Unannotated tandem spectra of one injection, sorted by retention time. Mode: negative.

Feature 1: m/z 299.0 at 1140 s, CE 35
253.1 <10000>; 254.9 <590>

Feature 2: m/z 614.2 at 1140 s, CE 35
567.6 <3394>; 569.6 <3076>; 570.7 <2191>; 582.8 <6582>
585.7 <8198>; 596.1 <10000>

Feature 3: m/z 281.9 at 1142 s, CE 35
236.0 <10000>; 238.0 <350>; 246.0 <305>; 263.9 <308>

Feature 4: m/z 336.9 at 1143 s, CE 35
102.8 <313>; 147.0 <2849>; 191.0 <10000>; 203.7 <509>
207.1 <288>; 221.1 <986>; 249.1 <326>; 262.9 <209>
290.0 <370>; 291.0 <5737>; 292.9 <6333>; 301.1 <336>
319.0 <652>; 328.4 <701>

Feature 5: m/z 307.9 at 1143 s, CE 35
170.3 <221>; 178.8 <523>; 215.9 <8599>; 217.2 <252>
219.8 <833>; 261.1 <2607>; 262.1 <1451>; 263.8 <10000>
272.2 <973>; 289.1 <1157>; 292.8 <316>

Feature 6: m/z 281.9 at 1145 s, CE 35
236.0 <10000>; 245.9 <807>; 253.1 <233>; 264.0 <587>

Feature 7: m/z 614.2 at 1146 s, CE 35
311.3 <2251>; 480.8 <787>; 523.8 <819>; 550.6 <1440>
567.1 <932>; 570.8 <1024>; 577.7 <1729>; 590.7 <1012>
595.6 <2786>; 597.0 <874>; 604.9 <10000>

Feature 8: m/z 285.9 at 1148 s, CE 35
240.0 <10000>; 268.1 <416>

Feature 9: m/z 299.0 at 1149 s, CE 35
226.9 <356>; 253.0 <10000>; 255.0 <465>

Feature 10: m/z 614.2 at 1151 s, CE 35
469.9 <2378>; 481.8 <2097>; 542.4 <5527>; 543.0 <4048>
547.1 <2507>; 568.0 <8511>; 568.7 <994>; 569.7 <969>
579.7 <676>; 586.2 <1776>; 595.8 <2959>; 605.6 <10000>

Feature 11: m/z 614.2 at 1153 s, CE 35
523.9 <940>; 546.4 <8008>; 568.1 <2003>; 569.3 <4131>
596.9 <10000>; 605.2 <1431>; 613.8 <2345>; 614.6 <1121>

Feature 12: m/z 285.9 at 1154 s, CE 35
124.9 <214>; 224.1 <363>; 240.0 <10000>; 242.2 <462>
247.9 <221>; 255.9 <231>; 258.0 <532>; 268.6 <231>

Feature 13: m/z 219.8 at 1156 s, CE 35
145.9 <524>; 159.2 <604>; 174.0 <234>; 175.9 <3862>
182.1 <1290>; 184.0 <446>; 201.9 <10000>; 204.8 <6689>
219.7 <487>

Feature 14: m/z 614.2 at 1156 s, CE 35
439.2 <6162>; 469.0 <1340>; 555.2 <1895>; 559.9 <5293>
562.9 <1078>; 567.7 <4282>; 568.8 <8296>; 570.9 <1075>
578.0 <3643>; 585.5 <1537>; 591.0 <551>; 594.2 <2810>
595.9 <10000>; 613.8 <414>

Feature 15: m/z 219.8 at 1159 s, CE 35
129.7 <499>; 174.0 <284>; 174.9 <556>; 176.0 <1031>
201.0 <372>; 201.9 <10000>; 203.8 <493>; 205.0 <6079>
219.8 <881>

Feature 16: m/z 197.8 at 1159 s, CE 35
97.8 <1782>; 107.9 <517>; 113.2 <651>; 135.8 <1367>
151.1 <662>; 152.1 <2598>; 153.0 <5708>; 153.9 <10000>
169.0 <1552>; 169.9 <2421>; 180.1 <3906>

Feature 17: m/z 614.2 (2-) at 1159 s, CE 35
542.1 <1235>; 551.1 <10000>; 567.8 <3342>; 570.7 <1923>
577.9 <2866>; 590.5 <2725>; 606.3 <8940>

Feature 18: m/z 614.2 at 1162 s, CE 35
488.7 <2017>; 524.8 <1611>; 528.2 <1892>; 567.5 <4634>
569.7 <10000>; 582.2 <6191>; 595.9 <8828>; 596.6 <5093>

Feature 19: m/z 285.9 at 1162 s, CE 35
198.0 <574>; 211.9 <378>; 240.0 <10000>; 242.0 <609>
248.0 <216>; 258.1 <265>; 267.0 <381>; 268.1 <286>
269.9 <305>

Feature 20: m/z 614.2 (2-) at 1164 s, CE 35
481.8 <2036>; 516.5 <1995>; 543.0 <2666>; 546.8 <760>
550.9 <1517>; 567.7 <10000>; 571.0 <1860>; 578.2 <1246>
591.4 <8848>; 595.7 <3652>; 605.5 <2319>; 615.7 <1748>

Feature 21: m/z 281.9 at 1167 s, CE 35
236.0 <10000>; 245.8 <983>; 264.0 <348>

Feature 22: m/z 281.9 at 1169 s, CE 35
219.9 <212>; 236.0 <10000>; 246.0 <826>; 263.7 <320>
266.4 <275>

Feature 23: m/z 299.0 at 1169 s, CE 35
226.9 <291>; 253.0 <10000>; 281.1 <370>

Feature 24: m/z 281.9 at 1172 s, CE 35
235.9 <10000>; 245.9 <424>; 263.9 <330>

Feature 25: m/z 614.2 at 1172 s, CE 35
467.8 <4705>; 477.0 <6660>; 528.8 <10000>; 540.6 <1311>
567.7 <2920>; 569.3 <2144>; 570.0 <979>; 583.5 <1069>
591.2 <3999>; 595.8 <1310>; 614.4 <7886>

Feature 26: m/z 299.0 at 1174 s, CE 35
227.0 <325>; 253.0 <10000>; 255.0 <273>; 281.0 <269>

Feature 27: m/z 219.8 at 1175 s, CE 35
132.9 <294>; 145.9 <1149>; 158.1 <334>; 174.0 <268>
175.9 <2162>; 192.2 <395>; 201.9 <10000>; 203.5 <356>
204.8 <7295>; 205.5 <563>; 219.9 <268>

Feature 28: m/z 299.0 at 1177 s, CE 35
208.8 <208>; 227.0 <359>; 253.1 <10000>; 254.9 <316>
281.2 <342>

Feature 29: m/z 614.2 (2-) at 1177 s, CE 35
534.9 <2341>; 563.0 <1599>; 563.8 <1859>; 567.7 <2299>
568.4 <10000>; 578.1 <3547>; 579.0 <6772>; 591.8 <7617>
595.9 <6719>; 606.8 <7378>; 614.2 <6182>

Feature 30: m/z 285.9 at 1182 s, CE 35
239.9 <10000>; 241.9 <942>; 250.0 <360>; 267.7 <270>

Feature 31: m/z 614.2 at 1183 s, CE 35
500.0 <6953>; 523.7 <1372>; 545.6 <2357>; 551.3 <4395>
567.3 <3193>; 569.1 <10000>; 578.9 <1732>

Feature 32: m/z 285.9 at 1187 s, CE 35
197.7 <210>; 223.1 <264>; 239.9 <10000>; 241.9 <1104>
250.1 <373>; 267.4 <641>; 269.2 <261>

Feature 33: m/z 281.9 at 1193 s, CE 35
149.9 <219>; 235.9 <10000>; 237.8 <286>; 245.9 <319>
253.3 <230>; 263.8 <1200>; 267.3 <267>

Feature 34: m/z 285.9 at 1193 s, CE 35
227.2 <249>; 240.0 <10000>; 241.5 <318>; 242.2 <916>
250.0 <221>; 258.0 <389>; 267.2 <433>

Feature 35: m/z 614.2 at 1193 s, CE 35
305.1 <9883>; 420.0 <1096>; 461.0 <1098>; 526.7 <3857>
563.8 <1011>; 567.8 <10000>; 569.8 <4810>; 590.7 <7383>
595.8 <9189>; 596.7 <4473>; 605.0 <7031>

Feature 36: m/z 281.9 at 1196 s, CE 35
235.9 <10000>; 237.7 <240>; 238.3 <229>; 246.0 <1090>
253.9 <388>; 263.9 <1384>; 281.9 <316>

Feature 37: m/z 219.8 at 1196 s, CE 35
126.0 <508>; 146.0 <502>; 173.0 <672>; 174.1 <1812>
175.0 <458>; 176.1 <1035>; 181.8 <376>; 201.9 <10000>
204.9 <3364>; 219.9 <1213>

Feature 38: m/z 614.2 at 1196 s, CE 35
264.1 <4124>; 525.9 <3726>; 549.3 <3582>; 558.0 <2024>
567.7 <9297>; 596.0 <3137>; 596.6 <3594>; 604.9 <10000>
605.9 <3406>

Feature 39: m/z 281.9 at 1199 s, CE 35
235.9 <10000>; 264.0 <468>

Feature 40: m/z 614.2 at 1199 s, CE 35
449.0 <2166>; 467.9 <1401>; 504.1 <2786>; 523.8 <8682>
525.0 <2214>; 541.0 <4836>; 551.5 <2512>; 568.8 <2229>
569.9 <1407>; 576.3 <6938>; 586.7 <2952>; 604.7 <10000>
609.1 <2566>

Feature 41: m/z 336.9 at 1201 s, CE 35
101.1 <731>; 146.8 <1243>; 190.9 <10000>; 202.8 <232>
239.1 <322>; 262.0 <329>; 262.8 <850>; 291.0 <2104>
292.9 <7725>; 295.2 <476>; 319.0 <424>; 322.3 <916>
327.9 <1003>

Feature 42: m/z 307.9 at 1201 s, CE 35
121.9 <249>; 215.9 <10000>; 220.0 <629>; 223.0 <255>
225.2 <226>; 261.0 <836>; 261.9 <1041>; 263.9 <8843>
272.2 <435>; 290.0 <454>; 298.5 <214>

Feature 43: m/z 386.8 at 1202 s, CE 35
255.0 <364>; 263.3 <487>; 286.3 <773>; 313.2 <217>
329.0 <295>; 340.1 <873>; 340.9 <10000>; 343.7 <461>
350.1 <380>; 368.9 <2271>; 371.1 <304>

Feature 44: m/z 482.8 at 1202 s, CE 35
336.9 <1893>; 346.6 <554>; 383.3 <505>; 392.8 <3760>
409.5 <3684>; 437.2 <2588>; 454.1 <1970>; 463.7 <1798>
464.8 <4888>; 473.7 <10000>

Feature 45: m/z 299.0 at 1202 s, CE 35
207.0 <250>; 227.2 <247>; 253.0 <10000>; 255.1 <257>
281.0 <294>

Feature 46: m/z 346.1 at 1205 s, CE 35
128.1 <1227>; 139.3 <491>; 151.0 <1074>; 185.8 <602>
192.9 <1005>; 199.2 <654>; 205.4 <226>; 211.1 <10000>
232.0 <554>; 255.9 <1667>; 259.0 <483>; 272.8 <833>
285.8 <631>; 299.8 <1953>

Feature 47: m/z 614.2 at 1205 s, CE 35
388.0 <351>; 525.7 <803>; 526.8 <2211>; 528.7 <5542>
567.7 <10000>; 569.9 <682>; 578.3 <808>; 580.5 <1545>
592.5 <6055>; 598.7 <2615>

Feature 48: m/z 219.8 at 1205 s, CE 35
172.8 <1542>; 173.9 <1410>; 175.0 <589>; 176.0 <428>
181.6 <1431>; 184.0 <418>; 202.0 <10000>; 205.0 <3201>
219.9 <1599>

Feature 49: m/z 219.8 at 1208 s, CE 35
82.8 <328>; 172.9 <1201>; 174.0 <615>; 174.9 <641>
175.8 <1515>; 184.2 <221>; 190.8 <319>; 201.8 <10000>
204.9 <2908>; 220.0 <513>

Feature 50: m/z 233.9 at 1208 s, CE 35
105.8 <283>; 143.8 <1632>; 146.0 <9771>; 146.9 <345>
160.0 <954>; 187.1 <541>; 188.1 <1210>; 189.8 <10000>
205.8 <355>; 215.4 <260>; 217.2 <284>; 218.3 <322>
219.0 <1846>

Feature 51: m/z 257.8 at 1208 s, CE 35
211.0 <2903>; 212.1 <959>; 213.1 <731>; 213.9 <295>
214.9 <224>; 219.9 <4868>; 221.9 <10000>; 237.2 <471>
239.1 <1313>; 239.9 <1041>; 243.1 <816>

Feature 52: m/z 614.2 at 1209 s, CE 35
479.9 <2253>; 523.9 <3186>; 526.9 <9082>; 531.9 <2754>
542.8 <2303>; 545.7 <10000>; 552.9 <8257>; 558.8 <4092>
561.4 <2400>; 567.7 <3813>; 569.4 <6362>; 570.9 <5596>
604.8 <5220>

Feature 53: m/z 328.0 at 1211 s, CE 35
185.0 <227>; 219.4 <244>; 236.1 <1356>; 282.0 <10000>
292.0 <294>; 309.4 <217>

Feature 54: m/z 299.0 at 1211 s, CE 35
253.1 <10000>

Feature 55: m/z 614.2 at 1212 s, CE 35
292.7 <1572>; 502.1 <999>; 519.9 <1224>; 526.8 <1334>
542.2 <1675>; 545.7 <3376>; 561.9 <1569>; 568.1 <2849>
570.1 <1647>; 570.8 <1910>; 583.3 <3252>; 591.1 <3218>
595.8 <3655>; 604.8 <10000>

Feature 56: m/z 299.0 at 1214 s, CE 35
253.1 <10000>; 281.1 <289>

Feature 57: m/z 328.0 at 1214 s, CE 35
235.9 <1614>; 282.0 <10000>; 283.7 <595>; 299.9 <657>
310.2 <1180>; 311.2 <334>

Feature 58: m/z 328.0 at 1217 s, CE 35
236.1 <1681>; 281.4 <1237>; 282.1 <10000>; 283.2 <405>
284.0 <642>; 299.7 <427>; 310.0 <312>; 311.0 <276>

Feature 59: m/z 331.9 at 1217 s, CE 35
165.1 <258>; 198.1 <228>; 226.1 <209>; 238.2 <506>
240.1 <1224>; 269.1 <265>; 286.0 <10000>; 288.1 <841>
296.1 <970>; 303.3 <426>; 303.9 <420>; 313.7 <386>
317.3 <275>

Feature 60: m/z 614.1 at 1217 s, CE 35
524.9 <1923>; 551.5 <2495>; 558.4 <806>; 567.8 <2642>
585.8 <4280>; 591.1 <7231>; 592.1 <4326>; 595.9 <10000>
605.5 <870>

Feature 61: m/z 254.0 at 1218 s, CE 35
124.1 <278>; 143.3 <267>; 207.0 <2908>; 208.1 <10000>
215.9 <1125>; 217.9 <8252>; 224.2 <258>; 236.0 <4731>
239.0 <292>

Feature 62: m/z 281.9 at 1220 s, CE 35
235.9 <10000>; 238.0 <216>; 245.9 <451>; 254.0 <214>
264.0 <254>

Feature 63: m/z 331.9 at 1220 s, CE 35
217.0 <459>; 235.0 <453>; 240.0 <1227>; 286.0 <10000>
288.1 <591>; 303.8 <419>

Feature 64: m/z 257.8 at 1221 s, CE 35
160.8 <308>; 185.3 <412>; 190.0 <313>; 211.0 <5459>
211.9 <854>; 213.0 <559>; 214.2 <620>; 219.8 <4612>
221.9 <10000>; 239.1 <841>; 240.0 <2157>; 241.8 <214>

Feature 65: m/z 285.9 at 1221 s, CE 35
226.3 <275>; 239.9 <10000>; 242.0 <258>; 247.9 <247>
267.4 <312>; 268.2 <383>

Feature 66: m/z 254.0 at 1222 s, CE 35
194.2 <466>; 207.5 <9019>; 208.1 <6113>; 209.4 <789>
211.3 <311>; 216.0 <3120>; 217.9 <10000>; 235.9 <4104>
238.7 <481>

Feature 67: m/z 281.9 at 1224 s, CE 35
235.9 <10000>; 246.1 <304>; 263.9 <464>

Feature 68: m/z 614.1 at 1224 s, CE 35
305.9 <922>; 480.8 <4875>; 545.8 <1249>; 550.1 <4409>
567.6 <5288>; 568.3 <6309>; 569.8 <8726>; 578.0 <3013>
595.8 <10000>

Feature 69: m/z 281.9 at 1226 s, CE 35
236.0 <10000>; 246.0 <420>; 263.7 <332>

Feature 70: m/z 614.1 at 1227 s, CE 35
469.0 <3901>; 518.0 <3604>; 524.6 <2349>; 526.0 <8828>
567.5 <4346>; 588.4 <3882>; 596.1 <10000>; 604.9 <2059>
605.8 <4451>

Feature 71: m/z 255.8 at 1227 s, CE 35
99.9 <254>; 207.2 <435>; 208.4 <807>; 209.2 <2927>
209.9 <573>; 211.0 <1207>; 212.0 <436>; 217.8 <1898>
219.9 <10000>; 237.1 <805>; 238.1 <574>; 240.1 <419>
240.9 <320>

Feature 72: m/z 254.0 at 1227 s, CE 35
100.0 <657>; 123.0 <597>; 207.1 <4424>; 208.0 <7837>
215.8 <2725>; 218.0 <10000>; 224.0 <482>; 236.1 <5488>
254.2 <457>

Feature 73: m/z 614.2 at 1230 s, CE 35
567.6 <3999>; 577.4 <4004>; 581.7 <557>; 596.0 <3572>
597.0 <10000>; 613.9 <2269>

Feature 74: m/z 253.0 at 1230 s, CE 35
207.1 <10000>; 209.0 <240>

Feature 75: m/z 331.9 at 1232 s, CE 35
215.9 <275>; 235.8 <847>; 240.1 <1680>; 242.4 <268>
260.0 <487>; 268.4 <494>; 286.0 <10000>; 288.2 <688>
296.0 <1238>; 299.7 <345>; 303.3 <328>; 314.2 <503>
315.0 <422>

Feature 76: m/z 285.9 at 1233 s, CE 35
239.9 <10000>; 247.9 <358>; 250.0 <484>; 257.2 <297>
267.8 <408>

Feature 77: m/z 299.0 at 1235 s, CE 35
253.1 <10000>

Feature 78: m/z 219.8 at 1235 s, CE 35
83.0 <717>; 114.0 <945>; 126.8 <276>; 146.1 <1095>
147.9 <630>; 174.1 <1306>; 175.0 <431>; 175.9 <2659>
184.0 <1069>; 189.8 <528>; 192.2 <245>; 201.8 <10000>
205.0 <6870>; 219.9 <802>

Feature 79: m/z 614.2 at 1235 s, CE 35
306.1 <975>; 439.6 <2056>; 451.1 <4629>; 531.0 <1362>
567.7 <3342>; 569.7 <2052>; 577.8 <2301>; 595.7 <10000>
605.0 <5073>

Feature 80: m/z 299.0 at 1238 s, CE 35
253.0 <10000>; 255.0 <202>; 281.0 <473>

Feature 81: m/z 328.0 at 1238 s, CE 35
236.0 <1132>; 282.0 <10000>; 284.2 <329>; 309.8 <652>

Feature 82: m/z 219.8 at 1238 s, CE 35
141.9 <272>; 146.1 <233>; 162.0 <234>; 175.9 <1260>
182.2 <390>; 183.9 <1158>; 191.1 <556>; 201.8 <10000>
204.9 <5854>; 220.0 <872>

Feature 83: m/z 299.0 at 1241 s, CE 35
253.0 <10000>; 254.9 <361>; 262.8 <242>; 281.0 <227>

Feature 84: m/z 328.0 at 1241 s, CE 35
236.1 <1185>; 281.9 <10000>; 283.9 <502>; 299.6 <502>
310.0 <522>

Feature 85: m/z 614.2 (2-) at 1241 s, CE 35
464.6 <1161>; 478.8 <6450>; 516.2 <10000>; 524.2 <2299>
550.7 <4585>; 558.4 <2517>; 568.7 <1904>; 593.6 <9771>
596.3 <3489>; 596.9 <8652>; 599.7 <2163>; 1139.4 <4297>

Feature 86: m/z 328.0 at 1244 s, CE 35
236.0 <1113>; 282.0 <10000>; 283.8 <601>; 299.9 <292>
309.8 <381>; 314.2 <546>

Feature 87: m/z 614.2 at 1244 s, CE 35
269.9 <4534>; 454.0 <2666>; 516.6 <2408>; 525.9 <3193>
567.9 <10000>; 568.8 <5142>; 595.8 <5474>

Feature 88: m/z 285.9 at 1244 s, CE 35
198.0 <456>; 239.9 <10000>; 241.9 <722>; 257.2 <267>
265.5 <310>; 267.7 <648>

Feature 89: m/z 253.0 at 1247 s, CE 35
207.0 <10000>; 208.9 <245>

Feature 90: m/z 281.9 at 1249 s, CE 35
235.9 <10000>; 237.9 <572>; 246.0 <515>; 263.9 <317>

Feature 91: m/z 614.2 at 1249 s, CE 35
505.6 <3599>; 507.9 <4372>; 523.8 <6735>; 553.0 <1427>
568.0 <8159>; 580.5 <4350>; 582.2 <4996>; 597.1 <10000>

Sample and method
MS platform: LTQ-FT (Thermo Fisher Scientific)
Sample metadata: a blank or control run
Dataset: LC-MS analysis of parsley
